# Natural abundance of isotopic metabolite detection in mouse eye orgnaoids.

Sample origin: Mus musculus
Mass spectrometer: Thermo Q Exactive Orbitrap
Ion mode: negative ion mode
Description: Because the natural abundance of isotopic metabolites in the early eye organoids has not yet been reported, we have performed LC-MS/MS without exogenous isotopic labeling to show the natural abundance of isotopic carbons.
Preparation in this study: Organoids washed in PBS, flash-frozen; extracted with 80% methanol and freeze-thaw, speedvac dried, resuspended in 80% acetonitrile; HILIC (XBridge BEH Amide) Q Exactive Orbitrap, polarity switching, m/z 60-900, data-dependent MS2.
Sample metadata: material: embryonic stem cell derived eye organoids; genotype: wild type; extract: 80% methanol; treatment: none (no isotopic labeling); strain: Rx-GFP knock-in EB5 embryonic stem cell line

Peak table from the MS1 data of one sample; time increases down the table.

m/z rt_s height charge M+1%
130.2435 1133 9.9e4 - -
74.0248 1135 8.8e5 - -
89.0025 1135 5.9e5 1 5
76.0397 1137 5.4e5 - -
71.0139 1137 2.8e5 - -
89.0159 1137 1.5e5 - -
89.0356 1137 1.2e5 - -
185.0762 1138 1.2e5 - -
92.1279 1138 5.8e4 - -
89.0472 1140 5.9e5 - -
89.0344 1140 1.4e5 - -
89.0019 1142 5.5e5 - -
130.0824 1142 2.1e5 - -
116.0629 1142 1.5e5 - -
89.0371 1142 8.1e4 - -
117.0685 1142 7.1e4 - -
142.0873 1142 5.9e4 - -
130.0932 1148 2.0e5 - -
89.0474 1150 5.7e5 - -
89.0437 1150 3.1e5 - -
85.0299 1150 5.8e4 - -
89.0219 1152 9.2e5 - -
89.0344 1152 2.3e5 - -
89.0153 1153 1.9e5 - -
116.1060 1153 7.2e4 - -
89.1134 1155 4.1e5 - -
89.0370 1157 6.9e4 - -
112.0232 1157 6.3e4 - -
130.0951 1158 8.3e4 - -
116.0389 1158 6.3e4 - -
89.0027 1160 5.2e5 - -
89.0472 1161 5.6e5 - -
116.0674 1161 1.4e5 - -
61.0203 1163 3.1e5 - -
89.1133 1166 4.9e5 - -
89.0347 1166 1.9e5 - -
116.0629 1166 1.4e5 - -
92.0319 1166 1.2e5 - -
130.0689 1166 5.3e4 - -
111.0199 1168 9.8e5 - -
